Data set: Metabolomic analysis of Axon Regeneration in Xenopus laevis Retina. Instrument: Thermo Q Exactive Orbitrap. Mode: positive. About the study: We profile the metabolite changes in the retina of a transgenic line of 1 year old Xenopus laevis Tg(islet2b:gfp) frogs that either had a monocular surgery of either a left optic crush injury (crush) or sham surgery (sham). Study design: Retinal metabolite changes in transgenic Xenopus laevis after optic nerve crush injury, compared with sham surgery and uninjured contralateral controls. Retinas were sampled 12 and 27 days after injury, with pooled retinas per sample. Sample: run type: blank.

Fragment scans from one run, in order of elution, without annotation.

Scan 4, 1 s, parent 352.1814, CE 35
74.0970 999
279.0928 988
219.0566 29

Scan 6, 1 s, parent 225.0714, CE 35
142.0347 999
165.0506 901
119.0190 760
184.0451 502
161.0292 344
179.0397 322
202.0556 295
225.0715 282
160.0453 183
101.0086 177
124.0242 162
137.0293 154
183.0611 99
206.0771 65
184.0815 34
89.0601 32
143.0189 26
166.0536 24
82.9984 24

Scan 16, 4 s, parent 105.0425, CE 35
91.8619 999
64.0165 864
93.9311 380
52.9449 324
52.9710 292

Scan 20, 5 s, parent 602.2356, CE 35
279.0927 999
219.0565 59

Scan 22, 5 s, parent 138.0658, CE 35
97.0761 999
108.9435 785
62.0308 760
98.0279 717
93.9162 642
108.9703 622
119.9217 562
57.0763 508

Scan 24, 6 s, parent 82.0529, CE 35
53.9981 999
55.0379 954
82.0530 613
54.9365 432
54.0345 387
50.9531 382
62.0324 366

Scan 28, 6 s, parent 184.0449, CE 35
74.0971 999
143.0037 893
137.9980 888
119.9876 762
72.0813 619
84.0812 617
85.0764 544
146.8999 532
144.1649 491
58.0658 483

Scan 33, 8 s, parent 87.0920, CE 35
64.8227 999
61.8985 891
67.4621 891
75.7172 865
81.0243 864
70.6922 846
77.5329 827
52.6505 722
54.9409 720
54.7241 708

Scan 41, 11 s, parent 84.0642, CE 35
84.0643 999
54.5817 884
76.5748 732
68.7453 709
55.9718 637

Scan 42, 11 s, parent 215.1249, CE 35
215.1251 999
173.9561 96
150.9404 94
132.9297 83
91.8620 78
91.9037 59
148.1758 32
100.1348 29
114.0246 28
158.9717 26
54.9610 25

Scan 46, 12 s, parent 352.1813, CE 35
74.0970 999
279.0926 706
219.0565 189
201.0459 33

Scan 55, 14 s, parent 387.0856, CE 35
387.0863 999
294.0700 359
310.0471 318
201.0366 145
278.0750 66
186.0491 55
248.1077 54
324.3965 44
192.7822 42
87.0444 41
323.7413 40
245.8030 40
227.2901 39
198.8034 38
302.2620 37
136.1082 37
86.9214 37
55.0481 36

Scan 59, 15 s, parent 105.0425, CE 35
64.0164 999
91.8625 203
94.0577 159
102.9474 124
61.0848 122
66.0907 113

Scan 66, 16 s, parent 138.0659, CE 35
91.8620 999
94.0079 719
138.0678 709
62.0363 540
60.0519 494

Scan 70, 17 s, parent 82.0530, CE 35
53.9982 999
82.0529 809
54.9530 506
54.0345 458
61.9105 452

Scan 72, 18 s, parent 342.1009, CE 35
301.0747 999
342.1008 261
87.0446 145
323.7285 71
324.3983 64
196.1177 63
338.0153 58
88.8749 56
297.1241 56
129.1046 54
202.9870 53
216.1274 52
323.9504 52
120.0777 51
136.9888 50
324.2253 50
77.8899 47
323.8922 47
68.9873 45
54.0506 39

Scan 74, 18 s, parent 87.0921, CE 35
87.0921 999
72.0769 755
71.5318 598
65.4029 541
60.6369 523
72.6515 470
64.7150 453
72.4075 446

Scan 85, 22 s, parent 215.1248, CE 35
215.1252 999
173.9564 78
132.9297 55
91.9038 47
150.9403 46
91.8641 34
91.8613 21
62.0234 19
144.0468 17
131.0148 16
175.9865 15
94.0080 14
52.9369 12

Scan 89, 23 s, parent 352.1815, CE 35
74.0970 999
279.0927 774
219.0566 89
201.0459 27

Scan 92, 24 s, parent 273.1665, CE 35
273.1667 999
91.8617 5

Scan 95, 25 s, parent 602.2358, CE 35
279.0927 999
219.0566 263
201.0460 48

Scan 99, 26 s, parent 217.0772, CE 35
217.0773 999
157.0411 624
91.8612 90
118.0814 63
78.9553 58
89.9021 58
103.0546 55
71.0414 55
94.0621 45

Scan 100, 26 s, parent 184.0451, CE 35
161.0145 999
143.0034 754
91.8636 709
119.9876 673
137.9980 621
81.0510 598
91.8612 578
58.0658 517
161.9450 501
131.0774 468
93.9601 461
82.0936 453
60.9563 416
61.9167 416
61.9329 390
138.1370 360
59.9313 356
54.9659 353
79.0771 353

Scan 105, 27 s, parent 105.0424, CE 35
64.0165 999
61.0848 211
78.9592 187
62.0464 158
94.0012 152

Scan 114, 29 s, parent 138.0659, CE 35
91.8626 999
78.9937 347
55.0596 333
80.8924 316
131.1425 309
112.0052 307
74.0964 302
97.0762 289
62.9499 250

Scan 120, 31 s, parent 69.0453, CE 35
69.0454 999

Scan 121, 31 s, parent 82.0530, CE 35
55.0016 999
82.0532 930
53.9982 798
55.0379 675
54.9267 557
54.9555 531

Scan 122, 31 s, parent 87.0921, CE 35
72.0769 999
87.0921 914
81.0623 430
60.8946 297
62.0455 284
51.0310 255

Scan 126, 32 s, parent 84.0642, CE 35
84.0642 999
54.8552 266
62.6006 264
64.4012 247

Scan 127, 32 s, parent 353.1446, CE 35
74.0970 999
279.0927 719
353.1446 616
280.0961 608
75.1003 115
91.0546 22

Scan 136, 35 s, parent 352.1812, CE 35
74.0970 999
279.0928 680
219.0566 218
201.0461 55

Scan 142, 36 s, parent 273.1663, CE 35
273.1667 999
273.1351 8
273.1977 7
273.1421 6

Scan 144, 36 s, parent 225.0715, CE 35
165.0507 999
142.0348 996
119.0191 699
184.0452 518
179.0398 342
225.0716 318
161.0293 302
202.0557 276
160.0452 186
124.0242 170
137.0294 153
101.0086 151
183.0612 87
206.0772 70
166.0540 33
184.0814 31
91.8623 26
143.0186 25
89.0601 21
73.0654 21

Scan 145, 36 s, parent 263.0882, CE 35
263.0884 999
186.0495 95
154.0775 77
91.8629 39
185.0416 20
218.0807 17
217.0776 13
158.0124 11
109.0104 10
98.9762 7
181.0283 6
119.0978 6
54.9720 6
78.9830 5

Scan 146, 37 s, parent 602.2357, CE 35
279.0927 999
219.0566 211
201.0459 36

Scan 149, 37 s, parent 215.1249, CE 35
215.1251 999
173.9566 98
132.9297 59
150.9403 56
91.9036 38
91.8635 37
91.8611 19
158.9563 17
140.8297 14

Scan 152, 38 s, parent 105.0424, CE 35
64.0164 999
91.8614 348
61.0849 287
74.0795 249
54.0014 237
51.0068 196

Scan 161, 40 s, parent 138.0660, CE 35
91.8630 999
66.9912 260
123.1032 248
51.8950 229
62.0187 214

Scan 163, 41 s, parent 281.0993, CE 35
281.0995 999
220.0600 149
221.0630 75
219.0565 32
202.0500 18
59.0499 10
186.0501 9
203.0514 7
87.0978 7
212.8756 7
159.0166 6
59.9034 6
160.8841 6
81.0447 6
175.7834 6
163.9246 6

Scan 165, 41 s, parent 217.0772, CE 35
217.0773 999
157.0411 150
93.9836 23
94.8591 22
78.9688 20
97.0636 19
71.0424 18
197.0804 18
58.9235 18
110.0713 17
65.0269 15

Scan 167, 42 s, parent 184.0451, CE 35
91.8623 999
143.0032 379
143.0356 308
62.0558 292
93.8812 272
97.8850 265
65.9551 226

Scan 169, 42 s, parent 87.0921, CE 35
87.0922 999
67.5318 521
55.7126 498

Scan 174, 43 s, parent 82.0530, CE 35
55.0379 999
82.0531 965
53.9982 888
54.0346 768
55.0015 713
57.0538 369

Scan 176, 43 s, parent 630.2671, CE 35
74.0970 999
279.0928 944
219.0565 330
201.0462 66
91.8633 41
323.8611 33
441.3054 30
324.2052 29
441.8658 28
196.0994 28
195.7783 27
439.9581 24
159.1274 23
433.8498 22
234.9931 22
247.8524 21
451.2847 21

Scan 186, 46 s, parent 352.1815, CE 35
74.0970 999
279.0927 806
219.0566 138
201.0459 27

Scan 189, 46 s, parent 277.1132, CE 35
277.1134 999
217.0409 175
199.0304 37
240.0568 7

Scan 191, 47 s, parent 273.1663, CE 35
273.1667 999
91.8632 12

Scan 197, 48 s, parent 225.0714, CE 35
142.0347 999
165.0507 988
119.0190 801
184.0453 415
161.0292 293
179.0397 278
225.0715 216
202.0556 200
101.0086 188
160.0453 177
137.0293 176
124.0242 162
183.0612 79
206.0773 54
166.0539 46
143.0191 35
184.0816 35
91.8625 25
73.0654 21
82.9984 20

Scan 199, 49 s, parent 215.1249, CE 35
215.1252 999
173.9563 63
91.9038 54
150.9403 45
132.9299 33
91.8638 26
91.8613 13
158.8935 13
157.0462 10
196.0284 10
110.1025 10
145.0865 10
78.9501 10
96.1031 10
105.8636 10

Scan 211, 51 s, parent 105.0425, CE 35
64.0164 999
91.8618 534
91.8644 350
54.9420 231
94.0011 230
61.0848 228
65.9257 217
64.0348 210
62.0493 207
62.0416 203
54.9749 194
63.0479 189

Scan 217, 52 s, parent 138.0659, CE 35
97.0763 999
91.8626 779
120.0811 544
94.0767 535
62.0622 488
77.8706 437
54.9747 434
68.9481 400
81.0696 397
61.9243 378

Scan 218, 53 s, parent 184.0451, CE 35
119.9880 999
143.0035 775
137.9980 549
54.9700 497
76.0708 398
62.0196 391
70.0505 370
72.8909 363

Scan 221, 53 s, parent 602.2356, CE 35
279.0927 999
219.0565 218
201.0458 37
91.8625 24

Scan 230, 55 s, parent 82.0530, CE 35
55.0379 999
82.0531 973
53.9982 752
54.0346 471
55.0016 454
79.8986 321
73.9836 308
52.9549 304

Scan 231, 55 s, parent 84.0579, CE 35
75.0546 999
56.0502 954
62.0643 845
51.9537 817
78.0208 789
80.0519 756
54.9817 752
66.0138 732
61.9215 692

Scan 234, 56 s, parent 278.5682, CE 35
219.0565 999
201.0459 312
242.0723 54
186.0495 43
154.0774 33
185.0416 25
173.0513 21

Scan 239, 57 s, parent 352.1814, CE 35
74.0970 999
279.0927 717
219.0566 166
201.0459 41

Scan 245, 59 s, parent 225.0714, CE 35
142.0347 999
119.0190 872
165.0506 758
184.0451 374
161.0292 265
179.0397 244
101.0086 197
202.0557 194
124.0243 190
225.0716 179
160.0452 174
137.0293 171
183.0612 64
184.0816 39
206.0771 38
166.0541 20

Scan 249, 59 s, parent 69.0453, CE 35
69.0453 999

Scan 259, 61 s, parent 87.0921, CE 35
87.0921 999
70.0657 390
54.9754 345
81.0268 334
66.0273 309
77.0732 277

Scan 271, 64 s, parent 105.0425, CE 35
64.0165 999
64.0189 400
91.8616 222
80.9260 196
93.9818 195
90.9271 163

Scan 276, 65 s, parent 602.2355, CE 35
279.0927 999
219.0566 211
201.0460 43

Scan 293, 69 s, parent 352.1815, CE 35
74.0970 999
279.0927 846
219.0566 124
201.0461 29
